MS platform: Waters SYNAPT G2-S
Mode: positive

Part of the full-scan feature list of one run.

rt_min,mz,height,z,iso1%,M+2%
0.14,447.269,1.2e3,-,-,-
0.21,563.464,1.3e3,-,-,-
0.21,311.257,1.2e3,-,-,-
0.23,280.912,1.5e3,-,-,-
0.24,224.915,3.2e3,-,-,-
0.24,374.327,1.4e3,-,-,-
0.26,233.932,1.5e3,-,-,-
0.26,86.954,1.4e3,-,-,-
0.26,555.298,1.3e3,-,-,-
0.28,266.928,2.0e3,-,-,-
0.28,574.797,1.4e3,-,-,-
0.29,222.928,1.3e3,-,-,-
0.31,168.925,1.5e3,-,-,-
0.36,361.485,4.5e3,3,72,-
0.36,361.548,4.1e3,-,-,-
0.36,361.877,3.4e3,-,-,-
0.36,321.146,3.0e3,-,-,-
0.36,361.768,2.7e3,-,-,-
0.36,468.056,1.9e3,-,-,-
0.38,361.137,5.0e6,1,16,2
0.38,377.110,2.6e5,1,17,9
0.38,447.174,1.2e5,1,21,5
0.38,281.113,7.4e4,1,15,-
0.38,375.116,2.8e4,1,20,-
0.38,419.142,1.9e4,1,23,-
0.38,423.107,1.5e4,1,19,-
0.38,389.132,1.2e4,1,22,-
0.38,275.100,1.2e4,1,14,-
0.38,463.147,9.8e3,-,-,-
0.38,433.122,8.1e3,-,-,-
0.38,367.149,7.5e3,-,-,-
0.38,359.129,5.9e3,-,-,-
0.38,391.090,5.8e3,-,-,-
0.38,110.061,5.2e3,-,-,-
0.38,493.158,5.2e3,-,-,-
0.38,215.092,5.1e3,-,-,-
0.38,491.164,5.0e3,-,-,-
0.38,375.152,4.6e3,-,-,-
0.38,339.724,4.6e3,-,-,-
0.38,461.061,4.6e3,-,-,-
0.38,106.029,4.5e3,-,-,-
0.38,361.449,4.3e3,-,-,-
0.38,139.053,4.1e3,-,-,-
0.38,739.223,3.5e3,-,-,-
0.38,405.105,3.2e3,-,-,-
0.38,361.888,3.0e3,-,-,-
0.38,361.531,2.6e3,-,-,-
0.38,313.125,2.6e3,-,-,-
0.38,339.567,2.4e3,-,-,-
0.38,351.094,2.4e3,-,-,-
0.38,289.080,2.3e3,-,-,-
0.38,358.857,2.2e3,-,-,-
0.38,365.065,2.1e3,-,-,-
0.38,343.036,2.0e3,-,-,-
0.38,238.885,1.9e3,-,-,-
0.38,361.955,1.7e3,-,-,-
0.40,339.155,3.6e6,1,16,2
0.40,221.092,1.5e6,1,11,1
0.40,303.095,2.0e5,1,15,3
0.40,279.134,9.3e4,1,16,3
0.40,477.184,9.2e4,1,23,5
0.40,307.129,9.2e4,1,18,3
0.40,161.071,7.4e4,1,10,-
0.40,425.192,6.9e4,1,24,5
0.40,383.119,4.6e4,1,19,-
0.40,193.061,3.6e4,1,9,-
0.40,431.152,2.8e4,1,21,9
0.40,401.077,2.6e4,1,27,46
0.40,319.069,2.4e4,1,16,11
0.40,353.134,1.9e4,1,20,-
0.40,337.139,1.7e4,1,20,-
0.40,393.074,8.5e3,-,-,-
0.40,207.077,6.8e3,-,-,-
0.40,124.040,6.7e3,-,-,-
0.40,411.140,6.7e3,-,-,-
0.40,445.089,6.3e3,-,-,-
0.40,239.103,5.5e3,-,-,-
0.40,391.147,5.3e3,-,-,-
0.40,253.118,5.3e3,-,-,-
0.40,461.153,5.2e3,-,-,-
0.40,177.102,5.1e3,-,-,-
0.40,189.055,5.1e3,-,-,-
0.40,345.107,5.0e3,-,-,-
0.40,325.077,4.7e3,-,-,-
0.40,353.171,4.6e3,-,-,-
0.40,400.069,4.6e3,-,-,-
0.40,361.808,4.4e3,-,-,-
0.40,273.158,4.1e3,-,-,-
0.40,361.723,3.6e3,-,-,-
0.40,345.163,3.5e3,-,-,-
0.40,159.045,3.4e3,-,-,-
0.40,361.716,3.4e3,-,-,-
0.40,219.077,3.2e3,-,-,-
0.40,339.883,3.2e3,-,-,-
0.40,361.865,3.2e3,-,-,-
0.40,189.066,3.2e3,-,-,-
0.40,361.516,3.1e3,3,97,-
0.40,449.095,2.7e3,-,-,-
0.40,101.060,2.7e3,-,-,-
0.40,198.060,2.5e3,-,-,-
0.40,175.087,2.5e3,-,-,-
0.40,235.072,2.3e3,-,-,-
0.40,315.105,2.3e3,-,-,-
0.40,371.131,2.3e3,-,-,-
0.40,329.111,2.2e3,-,-,-
0.40,96.045,2.2e3,-,-,-
0.40,179.082,2.1e3,-,-,-
0.40,361.928,1.9e3,-,-,-
0.40,328.137,1.9e3,-,-,-
0.40,341.055,1.8e3,-,-,-
0.40,264.873,1.7e3,-,-,-
0.41,361.397,5.9e3,-,-,-
0.41,361.437,5.8e3,-,-,-
0.41,361.894,4.9e3,-,-,-
0.41,227.089,4.3e3,-,-,-
0.41,361.870,3.7e3,-,-,-
0.41,361.421,3.0e3,-,-,-
0.41,439.170,2.8e3,-,-,-
0.41,361.469,2.8e3,-,-,-
0.41,339.404,2.5e3,-,-,-
0.41,301.117,2.1e3,-,-,-
0.41,469.182,2.1e3,-,-,-
0.41,516.820,1.8e3,-,-,-
0.41,469.156,1.8e3,-,-,-
0.41,340.865,1.7e3,-,-,-
0.43,361.910,3.7e3,-,-,-
0.43,361.701,3.4e3,-,-,-
0.43,339.843,2.5e3,-,-,-
0.43,364.826,1.8e3,-,-,-
0.45,361.596,3.7e3,-,-,-
0.45,361.792,3.3e3,-,-,-
0.45,361.828,2.8e3,-,-,-
0.45,423.058,2.1e3,-,-,-
0.45,286.898,2.0e3,-,-,-
0.45,339.477,2.0e3,-,-,-
0.47,502.839,2.0e3,-,-,-
0.47,437.236,1.7e3,-,-,-
0.47,232.955,1.6e3,-,-,-
0.48,584.806,1.6e3,-,-,-
0.52,311.892,1.7e3,-,-,-
0.54,361.327,2.1e3,-,-,-
0.54,447.357,2.1e3,-,-,-
0.54,279.865,1.6e3,-,-,-
0.54,286.882,1.5e3,-,-,-
0.54,525.287,1.4e3,-,-,-
0.55,278.913,2.0e3,-,-,-
0.55,546.798,1.7e3,-,-,-
0.55,506.817,1.5e3,-,-,-
0.55,669.620,1.5e3,-,-,-
0.55,182.940,1.5e3,-,-,-
0.55,558.833,1.3e3,-,-,-
0.57,620.765,1.8e3,-,-,-
0.57,470.825,1.7e3,-,-,-
0.57,151.001,1.6e3,-,-,-
0.57,234.949,1.5e3,-,-,-
0.57,231.251,1.5e3,-,-,-
0.57,166.959,1.4e3,-,-,-
0.57,256.936,1.1e3,-,-,-
0.59,604.791,1.8e3,-,-,-
0.59,516.810,1.5e3,-,-,-
0.60,488.303,1.6e3,-,-,-
0.60,553.372,1.5e3,-,-,-
0.60,340.865,1.2e3,-,-,-
0.60,325.234,1.2e3,-,-,-
0.62,307.192,1.4e3,-,-,-
0.62,343.296,1.2e3,-,-,-
0.62,259.022,1.2e3,-,-,-
0.64,196.961,2.0e3,-,-,-
0.64,86.954,1.5e3,-,-,-
0.64,233.931,1.5e3,-,-,-
0.64,251.164,1.3e3,-,-,-
0.67,278.914,2.4e3,-,-,-
0.67,266.888,1.9e3,-,-,-
0.67,626.781,1.7e3,-,-,-
0.67,239.010,1.7e3,-,-,-
0.67,234.961,1.5e3,-,-,-
0.67,229.894,1.4e3,-,-,-
0.67,301.212,1.4e3,-,-,-
0.67,202.964,1.3e3,-,-,-
0.67,506.855,1.2e3,-,-,-
0.69,343.131,1.5e3,-,-,-
0.69,258.895,1.5e3,-,-,-
0.69,591.495,1.5e3,-,-,-
0.71,552.814,2.1e3,-,-,-
0.71,348.853,1.6e3,-,-,-
0.71,492.843,1.5e3,-,-,-
0.71,339.219,1.4e3,-,-,-
0.71,471.287,1.4e3,-,-,-
0.71,568.784,1.4e3,-,-,-
0.71,305.245,1.4e3,-,-,-
0.71,178.132,1.2e3,-,-,-
0.72,396.884,2.1e3,-,-,-
0.72,563.464,1.5e3,-,-,-
0.72,154.996,1.5e3,-,-,-
0.74,318.903,2.2e3,-,-,-
0.74,470.820,1.5e3,-,-,-
0.74,494.315,1.2e3,-,-,-
0.76,484.831,2.5e3,-,-,-
0.76,443.304,1.9e3,-,-,-
0.76,286.884,1.7e3,-,-,-
0.76,203.143,1.5e3,-,-,-
0.76,250.179,1.3e3,-,-,-
0.76,192.146,1.3e3,-,-,-
0.76,615.494,1.3e3,-,-,-
0.76,182.941,1.3e3,-,-,-
0.76,130.032,1.2e3,-,-,-
0.78,430.873,2.3e3,-,-,-
0.78,150.965,1.6e3,-,-,-
0.78,458.854,1.4e3,-,-,-
0.78,374.326,1.4e3,-,-,-
0.78,307.192,1.3e3,-,-,-
0.78,421.234,1.2e3,-,-,-
0.78,166.959,1.2e3,-,-,-
0.79,286.893,2.0e3,-,-,-
0.79,538.810,1.9e3,-,-,-
0.79,177.091,1.6e3,-,-,-
0.79,378.857,1.4e3,-,-,-
0.79,476.841,1.3e3,-,-,-
0.83,509.324,2.0e3,-,-,-
0.83,336.886,1.6e3,-,-,-
0.83,319.194,1.6e3,-,-,-
0.83,523.339,1.6e3,-,-,-
0.83,310.209,1.4e3,-,-,-
0.83,299.161,1.4e3,-,-,-
0.83,505.309,1.3e3,-,-,-
0.83,237.147,1.3e3,-,-,-
0.83,470.331,1.3e3,-,-,-
0.83,172.986,1.2e3,-,-,-
0.85,240.885,2.7e3,-,-,-
0.85,348.858,1.7e3,-,-,-
0.85,362.869,1.5e3,-,-,-
0.85,447.270,1.5e3,-,-,-
0.85,421.334,1.5e3,-,-,-
0.85,358.855,1.4e3,-,-,-
0.86,282.204,1.8e3,-,-,-
0.86,303.230,1.5e3,-,-,-
0.86,297.239,1.4e3,-,-,-
0.86,329.897,1.4e3,-,-,-
0.86,436.874,1.3e3,-,-,-
0.86,116.972,1.3e3,-,-,-
0.88,453.368,1.7e3,-,-,-
0.88,100.991,1.4e3,-,-,-
0.90,516.818,2.0e3,-,-,-
0.90,368.885,1.6e3,-,-,-
0.90,338.907,1.5e3,-,-,-
0.90,221.162,1.5e3,-,-,-
0.90,356.865,1.4e3,-,-,-
0.90,224.928,1.4e3,-,-,-
0.90,206.917,1.4e3,-,-,-
0.91,259.022,1.5e3,-,-,-
0.91,393.297,1.4e3,-,-,-
0.91,264.961,1.4e3,-,-,-
0.91,265.252,1.3e3,-,-,-
0.91,425.377,1.2e3,-,-,-
0.93,352.873,1.8e3,-,-,-
0.93,238.885,1.6e3,-,-,-
0.93,222.928,1.5e3,-,-,-
0.93,311.126,1.3e3,-,-,-
0.93,172.943,1.2e3,-,-,-
0.95,408.873,1.4e3,-,-,-
0.95,402.901,1.4e3,-,-,-
0.95,213.146,1.3e3,-,-,-
0.95,416.373,1.3e3,-,-,-
0.95,357.186,1.1e3,-,-,-
0.98,658.812,2.2e3,-,-,-
0.98,348.869,1.9e3,-,-,-
0.98,150.967,1.9e3,-,-,-
0.98,636.771,1.8e3,-,-,-
0.98,506.815,1.7e3,-,-,-
0.98,199.941,1.4e3,-,-,-
0.98,313.273,1.2e3,-,-,-
1.00,240.926,1.8e3,-,-,-
1.00,118.947,1.7e3,-,-,-
1.00,379.282,1.6e3,-,-,-
1.00,340.865,1.6e3,-,-,-
1.00,234.961,1.6e3,-,-,-
1.00,632.797,1.5e3,-,-,-
1.00,343.296,1.4e3,-,-,-
1.02,195.088,1.5e3,-,-,-
1.02,311.188,1.4e3,-,-,-
1.02,298.910,1.4e3,-,-,-
1.02,376.896,1.2e3,-,-,-
1.03,507.325,2.3e3,-,-,-
1.03,476.838,1.9e3,-,-,-
1.03,427.245,1.8e3,-,-,-
1.03,276.998,1.6e3,-,-,-
1.03,505.309,1.4e3,-,-,-
1.03,433.192,1.2e3,-,-,-
1.05,620.799,1.9e3,-,-,-
1.05,402.836,1.8e3,-,-,-
1.05,348.853,1.8e3,-,-,-
1.05,574.802,1.4e3,-,-,-
1.05,186.186,1.2e3,-,-,-
1.07,421.231,1.8e3,-,-,-
1.07,272.946,1.8e3,-,-,-
1.07,523.339,1.7e3,-,-,-
1.07,385.177,1.6e3,-,-,-
1.07,250.965,1.6e3,-,-,-
1.07,172.153,1.5e3,-,-,-
1.07,672.778,1.2e3,-,-,-
1.09,139.054,4.1e3,-,-,-
1.09,478.816,2.1e3,-,-,-
1.09,217.069,1.6e3,-,-,-
1.09,157.084,1.3e3,-,-,-
1.10,224.919,2.6e3,-,-,-
1.10,119.019,1.1e3,-,-,-
1.14,516.823,1.7e3,-,-,-
1.14,641.590,1.6e3,-,-,-
1.14,481.262,1.6e3,-,-,-
1.14,194.909,1.5e3,-,-,-
1.14,494.314,1.4e3,-,-,-
1.14,560.871,1.4e3,-,-,-
1.14,150.947,1.4e3,-,-,-
1.14,258.896,1.2e3,-,-,-
1.16,286.883,2.1e3,-,-,-
1.16,176.953,1.6e3,-,-,-
1.16,339.218,1.5e3,-,-,-
1.16,272.913,1.5e3,-,-,-
1.17,471.287,2.0e3,-,-,-
1.17,305.109,1.4e3,-,-,-
1.17,652.797,1.3e3,-,-,-
1.17,182.941,1.2e3,-,-,-
1.17,227.126,1.2e3,-,-,-
1.17,178.131,1.2e3,-,-,-
1.19,224.915,3.0e3,-,-,-
1.19,589.480,1.9e3,-,-,-
1.19,121.065,1.8e3,-,-,-
1.19,340.867,1.3e3,-,-,-
1.19,342.884,1.3e3,-,-,-
1.19,345.878,1.2e3,-,-,-
1.21,308.910,2.2e3,-,-,-
1.21,358.856,1.8e3,-,-,-
1.21,299.190,1.7e3,-,-,-
1.21,246.922,1.6e3,-,-,-
1.21,332.854,1.5e3,-,-,-
1.21,270.978,1.3e3,-,-,-
1.21,279.159,1.3e3,-,-,-
1.21,305.246,1.2e3,-,-,-
1.21,343.132,1.2e3,-,-,-
1.22,365.139,3.7e3,-,-,-
1.22,470.825,2.0e3,-,-,-
1.22,605.452,1.7e3,-,-,-
1.22,302.854,1.7e3,-,-,-
1.22,495.310,1.6e3,-,-,-
1.24,538.813,1.5e3,-,-,-
1.24,234.884,1.3e3,-,-,-
1.24,293.109,1.3e3,-,-,-
1.26,328.889,2.2e3,-,-,-
1.26,481.293,1.5e3,-,-,-
1.26,538.397,1.1e3,-,-,-
1.29,516.815,2.5e3,-,-,-
1.29,272.947,1.8e3,-,-,-
1.29,439.355,1.4e3,-,-,-
1.29,678.794,1.4e3,-,-,-
1.29,311.256,1.4e3,-,-,-
1.29,203.143,1.3e3,-,-,-
1.31,284.895,2.3e3,-,-,-
1.31,116.973,1.7e3,-,-,-
1.31,632.797,1.5e3,-,-,-
1.31,369.141,1.4e3,-,-,-
1.31,459.276,1.3e3,-,-,-
1.33,327.225,1.6e3,-,-,-
1.33,500.802,1.6e3,-,-,-
1.33,476.837,1.6e3,-,-,-
1.33,378.856,1.4e3,-,-,-
1.33,135.024,1.2e3,-,-,-
1.33,398.897,1.2e3,-,-,-
1.34,438.868,1.9e3,-,-,-
1.34,213.146,1.6e3,-,-,-
1.34,131.086,1.5e3,-,-,-
1.34,250.179,1.2e3,-,-,-
1.34,285.174,1.1e3,-,-,-
1.36,232.890,2.2e3,-,-,-
1.36,558.835,1.5e3,-,-,-
1.36,265.024,1.2e3,-,-,-
1.38,172.943,1.7e3,-,-,-
1.38,446.829,1.5e3,-,-,-
1.38,259.023,1.5e3,-,-,-
1.38,276.999,1.5e3,-,-,-
1.38,636.773,1.3e3,-,-,-
1.38,221.163,1.2e3,-,-,-
1.38,304.999,1.2e3,-,-,-
1.38,152.980,1.2e3,-,-,-
1.40,196.961,2.0e3,-,-,-
1.40,258.895,1.6e3,-,-,-
1.40,279.866,1.4e3,-,-,-
1.40,234.962,1.3e3,-,-,-
1.41,303.230,1.7e3,-,-,-
1.41,390.861,1.5e3,-,-,-
1.41,378.842,1.5e3,-,-,-
1.41,277.179,1.4e3,-,-,-
1.41,492.844,1.4e3,-,-,-
1.45,620.764,1.9e3,-,-,-
1.45,234.926,1.9e3,-,-,-
1.45,130.033,1.5e3,-,-,-
1.45,692.618,1.5e3,-,-,-
1.45,447.349,1.5e3,-,-,-
1.45,402.903,1.4e3,-,-,-
1.47,231.251,1.5e3,-,-,-
1.47,172.953,1.4e3,-,-,-
